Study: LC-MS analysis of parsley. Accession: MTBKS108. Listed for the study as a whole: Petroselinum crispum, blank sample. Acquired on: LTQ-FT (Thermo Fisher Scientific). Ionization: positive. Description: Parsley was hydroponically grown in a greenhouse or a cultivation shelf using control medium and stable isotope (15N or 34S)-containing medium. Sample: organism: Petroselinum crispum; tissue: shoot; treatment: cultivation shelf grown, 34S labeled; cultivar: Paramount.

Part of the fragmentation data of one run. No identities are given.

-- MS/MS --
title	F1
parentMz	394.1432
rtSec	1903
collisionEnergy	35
Product m/z,Rel. Int.
247.0735,100
265.0695,17
376.2639,6
319.1044,5

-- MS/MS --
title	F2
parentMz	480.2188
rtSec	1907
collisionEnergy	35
Product m/z,Rel. Int.
395.1370,100
377.2380,48
248.1543,9
333.1779,4

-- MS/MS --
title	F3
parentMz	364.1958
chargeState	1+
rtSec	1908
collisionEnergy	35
Product m/z,Rel. Int.
167.0433,100
185.0600,77
138.9953,20
346.1890,17
347.2314,13
120.9986,13
345.1457,12
201.2283,9
131.1106,9
329.1627,8
311.1594,7
328.0900,6
337.2812,5
287.2345,5
202.1361,4
355.0316,4

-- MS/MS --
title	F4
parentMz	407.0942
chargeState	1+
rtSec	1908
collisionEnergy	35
Product m/z,Rel. Int.
363.0916,100

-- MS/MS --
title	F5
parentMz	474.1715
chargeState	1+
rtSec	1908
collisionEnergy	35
Product m/z,Rel. Int.
327.1681,100
345.1679,25
456.2246,18

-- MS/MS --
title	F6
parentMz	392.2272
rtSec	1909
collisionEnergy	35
Product m/z,Rel. Int.
348.1441,100
347.1688,83
166.9723,38
245.1287,31
374.1333,17
149.0330,14
373.2393,12
205.1017,9
305.2240,8
279.0962,7
184.9287,7
306.2483,6
121.0551,6
131.0887,6
139.0152,5
263.0724,4

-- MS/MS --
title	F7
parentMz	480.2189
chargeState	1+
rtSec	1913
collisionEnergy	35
Product m/z,Rel. Int.
395.1458,100
377.2865,52
248.1378,10
333.2064,5

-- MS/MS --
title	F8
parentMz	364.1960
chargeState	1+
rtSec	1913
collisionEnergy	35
Product m/z,Rel. Int.
167.0060,100
185.0674,72
139.0090,21
346.1680,17
347.0936,17
121.0572,16
345.1113,9
311.1226,7
201.0782,6
337.0516,5
328.1384,5
287.1171,5
149.0929,4

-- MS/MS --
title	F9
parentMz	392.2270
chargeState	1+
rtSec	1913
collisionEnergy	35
Product m/z,Rel. Int.
347.1759,100
348.2315,68
167.0557,42
245.1133,33
149.0376,12
374.1300,12
139.1090,8
373.2348,7
305.2477,6
121.0435,5
306.3797,5
263.1185,5
205.1766,4
185.0097,4

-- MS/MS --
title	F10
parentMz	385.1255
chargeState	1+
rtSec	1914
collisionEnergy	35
Product m/z,Rel. Int.
367.1125,100
341.1592,88
366.1871,77
294.9328,54
223.0588,53
339.0699,31
205.1175,26
296.1765,26
222.0201,24
259.0052,24
269.2965,24
248.9926,24
186.8648,20
342.2576,19
367.8429,17
309.1447,17
226.9130,17
321.1295,17
350.1139,15
215.1165,15
355.1240,14
349.2534,14
289.2108,14
363.4254,14
251.8364,14
340.1488,13
241.0595,13
115.0733,12

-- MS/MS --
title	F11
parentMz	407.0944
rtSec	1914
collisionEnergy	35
Product m/z,Rel. Int.
363.1335,100

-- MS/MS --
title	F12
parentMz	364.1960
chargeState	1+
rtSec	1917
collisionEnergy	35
Product m/z,Rel. Int.
167.0476,100
185.0016,83
139.0461,25
120.9933,18
347.0977,17
346.1794,11
311.0325,8
149.0957,6
329.2700,5
201.1871,5
345.0952,5
328.1103,5
287.1923,4
293.1906,4

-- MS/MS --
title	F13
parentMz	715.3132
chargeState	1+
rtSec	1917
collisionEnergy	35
Product m/z,Rel. Int.
369.2800,100
697.3174,20
627.2606,11
697.9376,11
564.7252,8
616.1790,7
540.7337,6
682.1673,6
639.3828,5
679.5894,5
677.7632,5
703.2553,4
583.3795,4
553.6699,4
389.4475,4

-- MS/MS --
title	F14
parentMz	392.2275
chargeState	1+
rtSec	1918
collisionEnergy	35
Product m/z,Rel. Int.
167.0200,100
245.1214,86
348.2638,71
347.2645,31
149.0672,29
373.6612,25
139.1302,23
121.1055,17
263.0500,16
374.4009,15
205.0775,13
382.7159,11
278.8964,8
302.2676,6
356.2065,6
230.2461,6
185.0667,6
329.2687,5
306.0629,5
229.2768,5
131.0976,5
212.2351,5
311.3317,4
279.7357,4

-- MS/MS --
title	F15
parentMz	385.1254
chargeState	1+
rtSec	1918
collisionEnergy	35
Product m/z,Rel. Int.
367.1548,100
366.2652,59
223.0411,51
294.8656,37
341.1254,29
205.0517,23
349.6600,19
287.1057,17
259.1929,16
282.9500,15
376.2915,14
288.9149,13
339.0897,13
115.1081,12
271.2068,12
350.2787,11
296.0774,10
324.3605,10
309.3791,10
352.1405,8
269.0363,7
313.3553,7
231.1287,7
356.3277,7
314.3248,6
261.1905,6
355.0506,6
360.9250,6

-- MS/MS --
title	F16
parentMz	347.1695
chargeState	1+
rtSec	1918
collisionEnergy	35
Product m/z,Rel. Int.
329.2529,100
184.9601,86
287.1626,67
311.1632,51
139.0901,46
166.9477,31
157.0100,22
328.3601,21
305.0859,19
127.0312,15
301.0492,14
293.2137,10
191.0033,10
173.0916,9
232.9877,8
340.3246,5
285.2271,5
125.0385,5
275.1133,5
109.0887,4
288.2415,4
145.1274,4

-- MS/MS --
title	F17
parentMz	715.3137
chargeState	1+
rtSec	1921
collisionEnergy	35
Product m/z,Rel. Int.
369.2743,100
697.0524,6
516.5352,5
633.6796,5
605.4704,5
551.5139,4

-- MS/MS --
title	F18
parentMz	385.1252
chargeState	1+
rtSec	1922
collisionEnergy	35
Product m/z,Rel. Int.
367.2062,100
223.0942,38
366.2382,34
304.1503,31
283.1030,23
289.1730,22
259.3203,19
321.2881,16
349.2631,15
376.4614,12
325.2024,10
124.1478,9
309.3099,9
205.1139,8
287.0855,8
348.3904,8
361.8056,8
270.7600,7
187.1829,7
182.1953,7
265.1291,7
368.2525,6
365.2014,6
340.7051,4
267.2020,4
159.1930,4
297.3449,4

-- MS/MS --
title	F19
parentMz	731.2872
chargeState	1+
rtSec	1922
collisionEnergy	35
Product m/z,Rel. Int.
712.3814,100
713.2908,64
677.9957,43
392.2708,32
569.0814,29
345.1461,23
460.2554,21
687.3615,21
465.1163,21
669.4824,19
527.2210,16
385.1639,16
700.3416,14
504.4187,14
454.5220,14
505.2661,13
440.1877,13
584.3755,13
536.6387,13
379.2720,13
269.1951,12
521.2500,12
519.3636,12
311.9724,10
507.1998,10
595.4561,10
493.9374,9
677.1270,9

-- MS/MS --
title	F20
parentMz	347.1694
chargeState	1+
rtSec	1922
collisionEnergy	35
Product m/z,Rel. Int.
329.2952,100
185.0107,99
287.1585,70
311.0788,65
139.0751,51
167.0793,33
157.0934,22
328.3760,20
127.0505,19
305.1802,12
191.1303,10
301.0504,10
173.0568,8
233.1567,8
109.0575,7
203.0503,6
111.0486,5
293.1190,5
166.0040,5
149.1226,5
125.1447,5
288.1833,4
121.0163,4

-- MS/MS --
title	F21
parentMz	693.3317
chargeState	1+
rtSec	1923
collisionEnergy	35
Product m/z,Rel. Int.
681.5881,100
633.6974,59
674.9583,50
636.5682,47
587.8833,44
623.0626,39
469.3587,32
675.6101,30
369.2819,28
445.1825,28
614.8294,28
425.2188,27
534.2158,26
616.2877,25
666.3074,23
573.4168,22
667.8041,20
430.3412,19
649.0211,19
335.1324,18
482.9268,15
647.2322,14
506.8987,13
498.5270,12
237.1158,11
560.2955,11
379.0536,11
516.0639,10

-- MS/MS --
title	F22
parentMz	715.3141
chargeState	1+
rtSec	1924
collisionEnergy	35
Product m/z,Rel. Int.
369.3288,100
640.2288,7

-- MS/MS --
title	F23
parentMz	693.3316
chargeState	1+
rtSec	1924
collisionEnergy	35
Product m/z,Rel. Int.
683.5674,100
657.2142,91
674.5889,89
675.3696,66
526.4858,41
662.4474,37
611.2167,34
607.5717,33
663.2574,32
330.9809,29
494.9951,27
561.2571,27
385.2419,26
664.7398,26
517.4853,22
536.8599,21
423.0832,19
649.4030,15
346.7960,15
585.5731,14
479.4125,14
509.3204,14
453.0533,13
490.1966,12
409.3717,11
518.5959,11
605.5049,10
512.2729,10

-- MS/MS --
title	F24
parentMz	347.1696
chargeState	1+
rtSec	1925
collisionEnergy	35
Product m/z,Rel. Int.
185.0556,100
329.1587,91
287.1456,71
311.0626,67
139.0229,56
167.0683,36
157.0452,26
127.0610,21
328.3755,19
190.9732,12
109.0675,10
173.0638,8
305.1860,8
293.1788,8
121.0149,7
111.0611,7
301.2202,6
166.0954,5
203.0324,5
233.1506,5
205.0003,5
125.0040,4

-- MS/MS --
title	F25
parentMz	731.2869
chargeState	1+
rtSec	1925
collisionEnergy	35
Product m/z,Rel. Int.
713.3030,100
712.0740,65
643.8183,53
375.1567,43
369.1721,43
600.3569,34
719.6595,32
363.3048,31
343.0974,28
638.4855,27
445.3705,26
432.3063,26
569.4930,25
484.7255,24
677.7642,24
583.2619,22
571.5665,21
632.6882,19
555.1794,17
393.1573,17
322.8510,17
660.4269,17
662.7791,16
260.1385,15
714.3151,15
228.1266,14
379.3771,14
384.8103,14

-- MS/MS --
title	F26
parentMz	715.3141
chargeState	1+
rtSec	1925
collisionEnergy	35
Product m/z,Rel. Int.
369.2851,100
370.2435,71
672.3929,29
697.8970,20
698.6118,17
587.0244,12
638.1113,9
545.3040,8
554.3672,8
462.4786,8
464.4741,7
310.2926,7
707.2136,6
500.5778,6
680.0965,6
530.4638,6
594.1044,6
444.3361,6
553.4373,5
574.3552,5
514.0941,5
659.4451,5
391.2433,4
566.5504,4
551.4639,4

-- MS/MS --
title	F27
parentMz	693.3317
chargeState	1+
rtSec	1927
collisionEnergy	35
Product m/z,Rel. Int.
543.2010,100
513.2980,75
347.2072,70
648.0934,61
680.0014,58
604.4498,40
564.3194,35
492.8692,33
627.4703,32
447.0108,32
675.3844,32
507.1092,31
531.2396,30
556.1047,27
426.3711,24
544.3397,22
589.4288,21
532.1832,20
593.5228,19
540.3582,18
664.1375,17
501.5663,17
632.6422,16
646.8843,16
368.4062,15
313.2983,13
453.1707,11
251.2957,11

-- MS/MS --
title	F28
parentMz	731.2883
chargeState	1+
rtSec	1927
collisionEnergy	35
Product m/z,Rel. Int.
712.8057,100
713.5383,75
686.4415,54
694.4673,43
363.2745,43
677.8450,42
569.5339,40
371.4218,33
556.5380,30
385.1127,30
529.0782,29
419.3033,26
217.1422,25
337.2098,21
600.3918,21
666.9699,20
558.5450,20
645.4294,19
541.4026,19
503.4457,19
519.3444,19
616.1512,18
375.2633,17
413.3197,17
687.6190,16
702.3907,16
409.2209,15
502.8147,15

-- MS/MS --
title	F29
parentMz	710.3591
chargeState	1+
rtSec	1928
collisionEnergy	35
Product m/z,Rel. Int.
637.2516,100
697.7812,92
692.5449,90
608.9736,32
698.6595,30
643.2014,29
666.7731,26
616.4708,22
634.9729,18
651.4212,16
277.9600,14
678.2960,14
563.1373,14
557.4042,13
325.0117,12
693.7335,12
327.9756,11
401.9994,10
364.2280,10
653.9532,9
448.1417,9
548.4550,9
248.9819,8
549.4438,8
507.8593,7
637.8940,7
547.5356,7
667.7813,7

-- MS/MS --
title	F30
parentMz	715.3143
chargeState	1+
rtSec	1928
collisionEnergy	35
Product m/z,Rel. Int.
369.2154,100
370.3314,33
582.2361,7
698.4295,6
348.1080,6
574.5775,6
387.2122,5
554.2567,5
702.2205,5
706.6368,5
566.8207,5
685.9429,5
640.3995,5
492.3011,5
539.1024,4
